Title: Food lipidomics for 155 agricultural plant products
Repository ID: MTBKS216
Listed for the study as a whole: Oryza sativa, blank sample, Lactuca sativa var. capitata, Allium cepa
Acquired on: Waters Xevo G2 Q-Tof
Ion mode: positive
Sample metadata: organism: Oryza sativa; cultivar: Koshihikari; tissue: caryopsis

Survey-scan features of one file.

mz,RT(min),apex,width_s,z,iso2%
593.500,3.80,7.6e2,3,-,-
185.121,3.80,6.8e2,9,-,-
227.166,3.80,6.5e2,3,-,-
267.161,3.80,6.0e2,6,-,-
190.956,3.81,1.6e3,7,-,-
251.187,3.81,1.3e3,4,-,-
957.631,3.81,8.8e2,3,-,-
229.199,3.81,8.2e2,6,-,-
279.234,3.81,6.3e2,4,-,-
366.373,3.82,1.9e3,6,-,-
742.537,3.82,1.7e3,6,-,-
559.467,3.82,1.4e3,5,1,-
399.344,3.83,1.8e3,11,-,-
575.512,3.83,9.7e2,7,-,-
691.567,3.83,9.3e2,4,-,-
575.477,3.83,6.6e2,8,-,-
449.337,3.83,6.4e2,10,-,-
169.081,3.85,7.1e2,9,-,-
879.489,3.85,6.8e2,4,-,-
649.520,3.87,1.1e3,8,-,-
141.093,3.87,1.0e3,16,-,-
255.161,3.87,7.4e2,11,-,-
139.075,3.87,7.3e2,15,-,-
157.089,3.88,1.1e3,12,-,-
137.095,3.88,7.8e2,7,-,-
261.142,3.88,7.0e2,6,-,-
253.141,3.88,6.1e2,8,-,-
195.126,3.90,1.4e3,9,-,-
201.114,3.90,1.1e3,37,-,-
211.133,3.92,1.9e3,41,-,-
213.114,3.92,9.6e2,10,-,-
560.485,3.92,9.4e2,5,1,-
123.118,3.92,8.5e2,8,-,-
260.157,3.92,6.4e2,5,-,-
199.168,3.92,6.4e2,8,-,-
190.961,3.94,1.7e3,6,-,-
227.134,3.94,1.1e3,8,-,-
458.419,3.94,1.1e3,6,-,-
185.118,3.94,1.1e3,12,-,-
577.482,3.94,1.0e3,5,-,-
559.472,3.94,9.1e2,8,-,-
151.094,3.94,7.1e2,10,-,-
653.472,3.94,6.4e2,6,-,-
472.437,3.94,6.2e2,5,-,-
599.462,3.95,1.4e3,6,-,-
460.413,3.95,1.1e3,7,-,-
769.495,3.95,7.9e2,7,-,-
718.550,3.95,7.4e2,4,-,-
433.324,3.96,8.2e2,8,-,-
251.185,3.97,1.1e3,8,-,-
246.172,3.97,7.9e2,16,-,-
932.622,3.97,6.2e2,4,-,-
723.520,3.98,1.3e3,5,1,-
450.354,3.98,9.9e2,4,-,-
413.263,3.98,7.8e2,19,-,-
244.155,3.98,7.5e2,24,-,-
251.160,3.98,6.7e2,4,-,-
229.144,3.99,1.5e3,25,-,-
723.504,3.99,1.4e3,4,-,-
810.570,3.99,7.6e2,4,-,-
745.511,4.00,1.2e3,7,-,-
593.500,4.00,1.0e3,7,-,-
267.156,4.00,9.3e2,7,-,-
111.082,4.00,6.4e2,10,-,-
271.155,4.00,6.3e2,12,-,-
280.162,4.00,6.0e2,8,-,-
757.566,4.01,1.5e3,7,-,-
187.095,4.01,7.2e2,8,-,-
253.142,4.01,6.8e2,4,-,-
428.388,4.02,1.7e3,4,-,-
211.135,4.02,1.5e3,7,-,-
129.101,4.02,1.4e3,9,-,-
786.583,4.02,1.1e3,5,-,-
658.492,4.02,9.7e2,4,-,-
261.148,4.02,9.5e2,3,-,-
667.559,4.02,7.2e2,6,-,-
449.346,4.02,6.5e2,4,-,-
553.483,4.02,6.0e2,5,-,-
239.131,4.03,1.3e3,15,-,-
624.521,4.03,1.2e3,9,-,-
577.514,4.04,1.4e3,2,-,-
578.515,4.04,9.2e2,5,-,-
262.164,4.04,7.0e2,10,-,-
673.473,4.05,1.2e3,7,-,-
245.143,4.05,9.5e2,7,-,-
225.151,4.05,9.3e2,7,-,-
788.595,4.05,7.6e2,6,-,-
804.557,4.06,1.6e3,5,-,-
601.489,4.06,9.9e2,7,-,-
666.558,4.06,8.3e2,5,-,-
633.503,4.07,1.5e3,6,-,-
636.498,4.07,8.0e2,4,-,-
656.482,4.07,6.2e2,8,-,-
183.102,4.08,1.3e3,10,-,-
624.510,4.08,9.6e2,7,-,-
251.190,4.08,9.4e2,13,-,-
141.089,4.08,8.1e2,18,-,-
157.084,4.08,7.5e2,6,-,-
225.111,4.08,7.2e2,21,-,-
274.167,4.08,7.2e2,8,-,-
297.240,4.08,6.6e2,6,-,-
615.497,4.10,1.3e3,6,-,-
691.561,4.10,1.0e3,8,-,-
213.114,4.10,7.8e2,12,-,-
217.110,4.10,6.9e2,4,-,-
881.594,4.11,1.2e3,6,1,-
863.570,4.11,9.2e2,4,-,-
197.117,4.11,7.9e2,10,-,-
195.122,4.11,7.7e2,8,-,-
393.289,4.11,6.6e2,15,-,-
255.124,4.11,6.5e2,13,-,-
704.513,4.13,9.6e2,5,-,-
205.087,4.13,8.9e2,10,-,-
234.134,4.13,7.2e2,6,-,-
111.078,4.13,7.2e2,3,-,-
579.493,4.14,1.5e3,11,-,-
251.184,4.14,1.3e3,9,-,-
633.516,4.14,1.1e3,9,1,-
597.448,4.14,1.0e3,3,-,-
327.070,4.14,8.4e2,6,-,-
766.551,4.15,1.8e3,4,-,-
791.530,4.15,1.3e3,3,-,-
421.384,4.15,7.9e2,3,-,-
213.147,4.15,7.7e2,4,-,-
430.385,4.15,6.3e2,2,-,-
157.088,4.16,1.1e3,18,-,-
123.081,4.16,9.4e2,30,-,-
936.638,4.16,7.8e2,3,-,-
155.111,4.16,6.5e2,7,-,-
420.319,4.17,1.7e3,25,-,-
119.089,4.18,7.4e2,13,-,-
257.207,4.19,1.3e3,5,-,-
730.531,4.19,1.2e3,6,-,-
371.313,4.19,1.1e3,22,-,-
139.047,4.19,1.0e3,5,-,-
115.075,4.19,9.6e2,12,-,-
654.571,4.19,7.9e2,5,-,-
101.062,4.20,1.5e3,3,-,-
561.499,4.20,1.5e3,6,-,-
213.111,4.20,1.2e3,11,-,-
151.099,4.20,9.8e2,3,-,-
209.118,4.20,6.2e2,28,-,-
781.564,4.22,1.8e3,4,-,-
581.521,4.22,1.3e3,11,-,-
426.412,4.22,1.0e3,7,-,-
246.169,4.22,7.0e2,13,-,-
213.151,4.22,6.7e2,13,-,-
813.590,4.24,7.4e2,5,-,-
188.956,4.25,1.5e3,4,-,-
167.109,4.25,1.2e3,10,-,-
966.622,4.25,1.1e3,5,-,-
185.120,4.25,7.3e2,5,-,-
225.151,4.25,7.0e2,10,-,-
241.143,4.25,6.7e2,4,-,-
190.958,4.27,1.3e3,36,-,-
229.143,4.28,1.3e3,11,-,-
598.538,4.28,9.4e2,6,-,-
822.547,4.28,8.4e2,6,-,-
171.146,4.28,8.2e2,10,-,-
215.126,4.28,6.8e2,12,-,-
842.652,4.31,1.5e3,5,-,-
171.104,4.31,8.5e2,9,-,-
577.489,4.31,7.8e2,14,-,-
193.139,4.31,7.1e2,9,-,-
609.511,4.33,7.8e2,11,-,-
245.137,4.33,7.8e2,9,-,-
147.925,4.33,7.6e2,11,-,-
257.134,4.33,7.6e2,10,-,-
188.963,4.35,9.8e2,15,-,-
137.096,4.35,7.0e2,8,-,-
121.123,4.37,1.3e3,49,-,-
765.516,4.37,1.3e3,4,-,-
185.116,4.37,1.2e3,10,-,-
635.539,4.37,8.9e2,10,-,-
617.513,4.37,8.6e2,10,-,-
788.597,4.39,8.8e2,13,-,-
153.093,4.39,6.4e2,10,-,-
599.468,4.39,6.3e2,13,-,-
205.087,4.43,8.2e2,32,-,-
237.180,4.43,8.0e2,6,-,-
114.091,4.43,7.0e2,12,-,-
111.081,4.43,6.4e2,13,-,-
399.350,4.44,1.1e3,15,-,-
269.141,4.44,7.3e2,11,-,-
338.339,4.44,6.9e2,21,-,-
225.113,4.44,6.5e2,32,-,-
211.134,4.46,1.3e3,30,-,-
129.103,4.46,1.1e3,16,-,-
253.138,4.46,9.6e2,6,-,-
151.095,4.46,9.4e2,19,-,-
398.386,4.47,1.8e3,4,-,-
783.563,4.47,1.7e3,6,-,-
599.460,4.47,1.4e3,8,-,-
155.107,4.47,1.3e3,45,-,-
195.139,4.47,7.1e2,8,-,-
241.145,4.47,6.2e2,17,-,-
442.403,4.48,1.9e3,11,-,-
428.388,4.48,8.8e2,12,-,-
171.100,4.48,8.8e2,10,-,-
880.530,4.48,8.1e2,3,-,-
